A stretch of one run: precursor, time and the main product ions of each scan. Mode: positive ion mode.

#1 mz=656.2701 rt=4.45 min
<10%: m/z 147.044 151.039 208.070 597.193 598.197
10-40%: m/z 179.070 196.068 207.065 656.267
>40%: m/z 195.065

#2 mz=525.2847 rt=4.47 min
10-40%: m/z 85.028 97.028 115.040 127.040 133.048 145.049 253.195 415.340 518.755
>40%: m/z 414.336

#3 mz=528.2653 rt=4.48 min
10-40%: m/z 97.028 115.039 127.039 133.051 253.194 415.337
>40%: m/z 145.050 414.334 416.353 528.264

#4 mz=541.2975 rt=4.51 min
10-40%: m/z 127.038 163.061 274.225 417.337 435.273
>40%: m/z 85.028 145.049 255.210 273.221 416.352

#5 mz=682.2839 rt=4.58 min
<10%: m/z 147.044 177.055 403.138 624.213
10-40%: m/z 179.070 207.065 222.084 623.211 682.284
>40%: m/z 221.080

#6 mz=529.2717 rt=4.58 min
10-40%: m/z 115.038 127.038 145.049 163.059 255.209 417.355 457.205 519.761
>40%: m/z 416.351 529.270

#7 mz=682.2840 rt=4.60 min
<10%: m/z 163.038 403.138 624.213
10-40%: m/z 147.043 179.069 207.065 222.084 623.211 682.284
>40%: m/z 221.080

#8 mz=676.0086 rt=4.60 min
<10%: m/z 164.037 243.134
10-40%: m/z 86.096 120.081 207.066 221.081 225.122 493.228
>40%: m/z 163.038 676.008

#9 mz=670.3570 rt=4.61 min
<10%: m/z 86.097 243.134 484.755 540.002 567.296
10-40%: m/z 120.080 225.123 623.037
>40%: m/z 622.027 670.351

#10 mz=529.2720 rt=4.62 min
10-40%: m/z 127.038 145.050 255.209 457.206 526.751 527.759
>40%: m/z 416.349 417.360 526.248 529.272

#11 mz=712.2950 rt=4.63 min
<10%: m/z 147.044 179.070 403.137 653.221
10-40%: m/z 207.064 252.095 712.292
>40%: m/z 251.091

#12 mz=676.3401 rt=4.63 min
<10%: m/z 237.134 623.210
10-40%: m/z 86.097 120.080 145.028 207.063 493.233
>40%: m/z 163.038 221.080 676.343

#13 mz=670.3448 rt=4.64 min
<10%: m/z 136.075 165.092 225.125 243.133 540.012 567.320
10-40%: m/z 120.079 623.028 670.345
>40%: m/z 622.026

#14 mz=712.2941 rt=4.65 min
<10%: m/z 147.044 179.070
10-40%: m/z 207.065 252.094 712.294
>40%: m/z 251.091

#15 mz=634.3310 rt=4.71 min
10-40%: m/z 86.097 120.081 227.141 288.174 362.212 362.711 560.797 561.300
>40%: m/z 361.707 634.331

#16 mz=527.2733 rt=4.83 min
10-40%: m/z 145.029 178.057 187.076 203.068 217.085
>40%: m/z 147.043 175.038 177.054 205.086 235.095

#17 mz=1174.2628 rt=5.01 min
10-40%: m/z 86.097 136.075 143.116 1156.510 1160.498 1160.757 1161.012 1161.248
>40%: m/z 116.070 229.153

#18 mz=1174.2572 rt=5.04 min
10-40%: m/z 136.076 194.116 229.154 1156.493 1160.493 1160.755 1160.996 1161.244
>40%: m/z 86.096 116.070

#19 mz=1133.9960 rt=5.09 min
10-40%: m/z 86.097 143.117 229.153 1112.734 1120.492 1120.730
>40%: m/z 116.071 136.073 1119.986 1120.240

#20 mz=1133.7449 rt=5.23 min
10-40%: m/z 136.075 229.154 1120.236 1128.988 1129.242 1129.491 1129.739
>40%: m/z 86.096 116.070 1133.743

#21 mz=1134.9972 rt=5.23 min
10-40%: m/z 136.075 229.153 1120.486 1129.742
>40%: m/z 86.096 116.070 1128.991 1129.243 1129.493 1133.493

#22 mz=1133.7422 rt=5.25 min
10-40%: m/z 136.075 143.118 229.154 1128.990 1129.239 1129.493 1129.740
>40%: m/z 86.096 116.070 1133.745

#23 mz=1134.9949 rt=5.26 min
10-40%: m/z 136.075 143.117 229.154 1128.990 1129.238 1129.490 1129.740
>40%: m/z 86.097 116.070 1133.493

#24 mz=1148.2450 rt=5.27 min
10-40%: m/z 171.112 187.145 211.180 272.156 1148.250
>40%: m/z 86.097 116.070 136.076 143.116 229.154

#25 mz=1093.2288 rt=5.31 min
10-40%: m/z 136.074 143.117 187.143 229.154 1064.461 1064.715 1064.965
>40%: m/z 86.096 116.070 1093.229

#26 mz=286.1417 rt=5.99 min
<10%: m/z 151.098 159.043 173.058
10-40%: m/z 115.053 135.043 143.048 171.043 202.057 286.142
>40%: m/z 201.053

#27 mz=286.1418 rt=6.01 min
<10%: m/z 151.098 159.043 173.058
10-40%: m/z 115.053 135.043 143.048 171.043 202.056 286.142
>40%: m/z 201.053

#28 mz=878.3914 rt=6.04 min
10-40%: m/z 309.126 326.134
>40%: m/z 308.123

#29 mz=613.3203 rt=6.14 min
<10%: m/z 201.054 320.124 329.190 335.256
10-40%: m/z 137.059 287.145 309.128 328.186
>40%: m/z 286.142 308.124

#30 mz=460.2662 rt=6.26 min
<10%: m/z 111.043 120.087 129.055 136.081 147.064 281.136 415.207
10-40%: m/z 107.085
>40%: m/z 119.084 135.080

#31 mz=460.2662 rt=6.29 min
<10%: m/z 111.044 129.055 136.082 147.063 281.136 415.212
10-40%: m/z 107.085 120.088
>40%: m/z 119.085 135.079

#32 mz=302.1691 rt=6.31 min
<10%: m/z 132.051 159.044 199.075
10-40%: m/z 103.053 135.044 141.070 161.059 169.062 227.067
>40%: m/z 131.048

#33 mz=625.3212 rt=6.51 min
<10%: m/z 169.063 199.074 228.072 314.169 623.027
10-40%: m/z 112.075 313.160 622.024
>40%: m/z 227.068 312.157

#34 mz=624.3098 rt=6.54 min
<10%: m/z 112.075 169.063 199.074 228.072 477.984 540.001
10-40%: m/z 313.161
>40%: m/z 227.069 312.157 622.023

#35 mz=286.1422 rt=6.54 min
<10%: m/z 151.099 159.044 173.061
10-40%: m/z 115.052 143.049 171.042 202.055 286.140
>40%: m/z 135.043 201.052

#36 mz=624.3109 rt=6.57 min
<10%: m/z 169.063 197.059 199.074 228.072 540.002
10-40%: m/z 112.075 313.161
>40%: m/z 227.068 312.157 622.023

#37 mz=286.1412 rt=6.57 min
<10%: m/z 112.076 151.099
10-40%: m/z 115.053 135.044 143.048 171.042 173.057 202.056 286.141
>40%: m/z 201.053

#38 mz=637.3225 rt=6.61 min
10-40%: m/z 112.075 165.114 188.090 313.160 327.175 337.271 556.299
>40%: m/z 227.069 312.158 326.173

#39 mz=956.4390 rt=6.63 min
<10%: m/z 339.176
10-40%: m/z 335.143 338.170
>40%: m/z 334.139

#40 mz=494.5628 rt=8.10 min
<10%: m/z 140.066 156.935 312.953 314.945
10-40%: m/z 203.052
>40%: m/z 494.561

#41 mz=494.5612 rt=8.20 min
<10%: m/z 80.946 174.942 192.977 312.946
10-40%: m/z 203.052
>40%: m/z 494.561

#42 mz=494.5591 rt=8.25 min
<10%: m/z 156.933 192.976 246.964 307.105 363.161 419.225
10-40%: m/z 203.051 312.952
>40%: m/z 494.560

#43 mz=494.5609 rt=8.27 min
<10%: m/z 216.953 251.043 307.112 312.948 420.225
10-40%: m/z 203.049 363.165
>40%: m/z 494.560

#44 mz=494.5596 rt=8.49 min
<10%: m/z 89.061 133.085 186.939 210.988 242.281 283.168
10-40%: m/z 203.049
>40%: m/z 494.561

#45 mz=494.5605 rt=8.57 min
<10%: m/z 140.068 174.942 228.952 242.284 270.314
10-40%: m/z 203.050
>40%: m/z 494.560

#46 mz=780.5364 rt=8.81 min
<10%: m/z 185.073 203.047
10-40%: m/z 575.495 598.480 721.466 722.474
>40%: m/z 146.980 184.071 597.480 780.544

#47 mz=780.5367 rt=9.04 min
<10%: m/z 185.073 203.048 575.493 598.478 722.473
10-40%: m/z 146.980 597.477 721.467 780.529
>40%: m/z 184.070

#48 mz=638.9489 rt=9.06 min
10-40%: m/z 563.376 635.391
>40%: m/z 108.084 117.088 175.130 233.171 389.249 447.283 505.328 635.731

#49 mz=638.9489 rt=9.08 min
10-40%: m/z 137.106
>40%: m/z 117.090 175.131 233.173 331.203 389.249 447.288 505.324 563.370 621.404

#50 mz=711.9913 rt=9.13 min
10-40%: m/z 99.080 147.098 389.247
>40%: m/z 117.090 157.118 175.129 233.171 361.212 419.256 447.286

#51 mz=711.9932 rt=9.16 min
10-40%: m/z 215.145 389.247 505.322 593.374 621.405
>40%: m/z 117.089 175.129 447.288 477.297 709.459

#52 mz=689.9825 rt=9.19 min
10-40%: m/z 447.289 491.309 575.490
>40%: m/z 115.073 117.090 175.130 233.170 375.224 433.270 549.354

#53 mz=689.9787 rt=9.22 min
10-40%: m/z 491.315 505.319
>40%: m/z 108.084 117.088 175.132 203.048 375.229 389.245 447.287 549.353

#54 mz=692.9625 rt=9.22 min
<10%: m/z 117.088 375.231 389.246 433.270 447.291 505.330 563.368 597.482
10-40%: m/z 575.495
>40%: m/z 692.961

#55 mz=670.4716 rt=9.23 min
10-40%: m/z 175.131 389.243 575.498 576.505 621.415
>40%: m/z 117.089 447.290 505.329 563.362 622.017

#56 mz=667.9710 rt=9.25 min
10-40%: m/z 117.089 157.119 175.129 186.121 331.204 389.245 447.286 505.326 621.411
>40%: m/z 622.016

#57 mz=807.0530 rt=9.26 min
10-40%: m/z 133.083 186.121 389.247 447.285 667.411
>40%: m/z 117.090 146.980 175.131 623.488 747.482

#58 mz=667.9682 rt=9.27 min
10-40%: m/z 117.089 157.120 175.132 186.120 233.172 563.367
>40%: m/z 389.246 447.284 505.327 622.022

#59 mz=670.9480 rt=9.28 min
<10%: m/z 117.091 175.131 331.207 575.498 621.411
10-40%: m/z 389.248 447.285 505.328 563.365
>40%: m/z 670.948

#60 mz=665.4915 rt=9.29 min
10-40%: m/z 117.090 157.117 175.130 448.291 505.322 563.370 621.415
>40%: m/z 389.246 447.292 622.023

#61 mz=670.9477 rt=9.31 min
<10%: m/z 175.130 331.205 563.372 575.499 621.407 623.022
10-40%: m/z 389.243 447.284 505.321
>40%: m/z 670.946

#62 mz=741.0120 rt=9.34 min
>40%: m/z 117.089 157.122 175.130 306.276 389.246 419.254 505.325 535.335 563.373 603.527

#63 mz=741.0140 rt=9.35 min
>40%: m/z 117.089 157.120 175.131 306.275 308.290 389.244 419.252 477.301 505.327 593.377

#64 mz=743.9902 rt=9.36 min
<10%: m/z 117.090 175.132 308.291 389.247 419.256 447.289 477.296 505.325 651.424
>40%: m/z 743.991

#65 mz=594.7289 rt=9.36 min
>40%: m/z 87.044 99.079 117.090 133.082 175.126 177.111 389.242 447.285 505.340 563.359

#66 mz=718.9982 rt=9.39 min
>40%: m/z 108.085 117.090 157.121 306.273 365.099 433.272 447.283 505.325 549.353 577.512

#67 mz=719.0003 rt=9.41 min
>40%: m/z 117.088 175.129 203.049 375.226 389.249 433.272 447.285 491.310 549.360 621.408

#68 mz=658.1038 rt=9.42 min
10-40%: m/z 507.314 535.343 651.418
>40%: m/z 117.089 133.085 157.121 175.126 233.166 365.103 465.266

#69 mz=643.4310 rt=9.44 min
10-40%: m/z 89.058 175.127 477.293 479.288
>40%: m/z 108.084 117.090 133.082 177.109 433.268 637.406

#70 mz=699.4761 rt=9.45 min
10-40%: m/z 157.102 506.329 621.407 679.445
>40%: m/z 117.088 175.129 389.246 447.286 505.326 563.366

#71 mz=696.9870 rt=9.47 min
10-40%: m/z 331.207 621.405
>40%: m/z 117.089 157.101 175.130 233.173 389.241 447.288 505.327 563.365

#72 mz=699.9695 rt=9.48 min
<10%: m/z 117.089 175.130 505.325 506.333 563.369 621.407 679.449
10-40%: m/z 389.245 447.286
>40%: m/z 699.966

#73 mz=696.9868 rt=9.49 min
10-40%: m/z 233.172 331.207
>40%: m/z 117.090 175.131 389.248 447.285 505.325 563.370 621.412 679.446

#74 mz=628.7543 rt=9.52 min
>40%: m/z 117.092 133.084 175.131 233.172 355.066 371.097 389.245 393.207 505.318 621.408

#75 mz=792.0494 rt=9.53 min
>40%: m/z 117.089 157.100 175.130 184.071 233.170 447.287 505.329 563.368 579.358 621.402

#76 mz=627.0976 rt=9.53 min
10-40%: m/z 133.082 175.127 177.111 447.286 505.323 563.359 621.403 625.030 625.375
>40%: m/z 624.021

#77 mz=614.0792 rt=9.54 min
>40%: m/z 89.061 117.087 133.085 175.130 203.049 349.175 447.284 505.327 563.360 581.341

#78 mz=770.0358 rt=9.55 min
>40%: m/z 117.090 157.119 175.130 233.172 361.214 419.255 447.287 477.298 535.337 709.464

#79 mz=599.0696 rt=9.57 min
>40%: m/z 115.073 117.089 175.129 203.048 389.243 421.236 447.281 479.275 505.324 596.361

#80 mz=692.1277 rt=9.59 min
>40%: m/z 89.058 115.074 133.084 175.130 177.110 203.047 447.285 575.492 576.499 683.412

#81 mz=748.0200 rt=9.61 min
>40%: m/z 117.090 175.130 233.170 389.244 433.270 447.288 491.311 505.325 549.355 563.366

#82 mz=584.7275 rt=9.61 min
>40%: m/z 99.080 117.092 177.111 203.050 389.238 447.288 491.311 505.331 558.006 563.364

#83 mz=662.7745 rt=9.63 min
10-40%: m/z 175.129 203.050 361.215 419.245
>40%: m/z 117.090 133.083 157.120 349.181 365.101 622.018

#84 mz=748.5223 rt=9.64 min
>40%: m/z 117.089 175.131 375.233 389.249 433.272 447.289 505.328 549.355 563.365 607.397

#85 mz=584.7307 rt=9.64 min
>40%: m/z 117.089 175.132 203.050 389.245 403.240 432.763 447.287 505.326 558.004 563.365

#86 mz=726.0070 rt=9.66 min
>40%: m/z 117.089 175.131 186.121 233.171 389.246 447.287 505.325 563.374 621.410 679.451

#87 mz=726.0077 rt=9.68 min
10-40%: m/z 186.120
>40%: m/z 117.089 175.130 233.171 389.244 447.284 505.328 563.371 621.408 679.447

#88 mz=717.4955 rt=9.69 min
10-40%: m/z 108.084
>40%: m/z 117.089 175.130 233.171 389.244 447.287 505.327 563.369 621.408 679.448

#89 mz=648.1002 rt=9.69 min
>40%: m/z 115.074 117.090 133.085 175.129 371.229 447.284 491.315 505.316 549.353 625.371

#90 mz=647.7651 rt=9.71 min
>40%: m/z 117.090 133.084 175.131 177.109 389.239 393.208 447.284 563.365 621.407 625.362

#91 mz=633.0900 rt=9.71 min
>40%: m/z 117.088 133.083 157.116 175.132 177.109 375.229 389.239 433.264 447.287 505.326

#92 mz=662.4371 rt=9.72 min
10-40%: m/z 491.295
>40%: m/z 117.087 175.129 203.049 365.099 447.282 505.331 563.368 621.407 622.020

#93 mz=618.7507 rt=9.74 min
<10%: m/z 351.954 540.998
10-40%: m/z 393.965 413.971 415.965 455.978 475.987 558.005
>40%: m/z 477.981 539.997

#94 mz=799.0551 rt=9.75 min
>40%: m/z 117.089 175.132 389.245 419.257 447.285 477.295 593.375 651.418 661.600 709.458

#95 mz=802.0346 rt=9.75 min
<10%: m/z 447.288 477.297 505.324 535.339 563.368 593.377 651.418 661.597 709.462
>40%: m/z 802.032

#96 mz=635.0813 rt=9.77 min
<10%: m/z 117.088 175.129 349.178 389.235 465.262 505.318 563.367 621.414
10-40%: m/z 447.275
>40%: m/z 635.073

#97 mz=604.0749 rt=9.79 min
>40%: m/z 117.090 133.085 175.130 203.049 365.097 389.246 447.286 493.292 505.329 563.368

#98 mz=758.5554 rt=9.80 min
<10%: m/z 185.074
10-40%: m/z 758.556
>40%: m/z 184.070

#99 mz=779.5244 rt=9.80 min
<10%: m/z 447.285 491.312 549.350 607.393 665.434 776.161 776.492 776.829
10-40%: m/z 184.071
>40%: m/z 779.519

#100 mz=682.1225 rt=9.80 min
10-40%: m/z 115.073 133.085 262.247 298.269 403.240 665.619
>40%: m/z 117.089 203.049 280.258 664.612

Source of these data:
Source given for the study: food metagenome
Mass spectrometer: maXis
Method: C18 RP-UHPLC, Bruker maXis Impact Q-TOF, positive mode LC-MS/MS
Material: food and beverage
Extract: ethanol
Data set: Global Foodomics dataset 3500
Keywords: food
MassIVE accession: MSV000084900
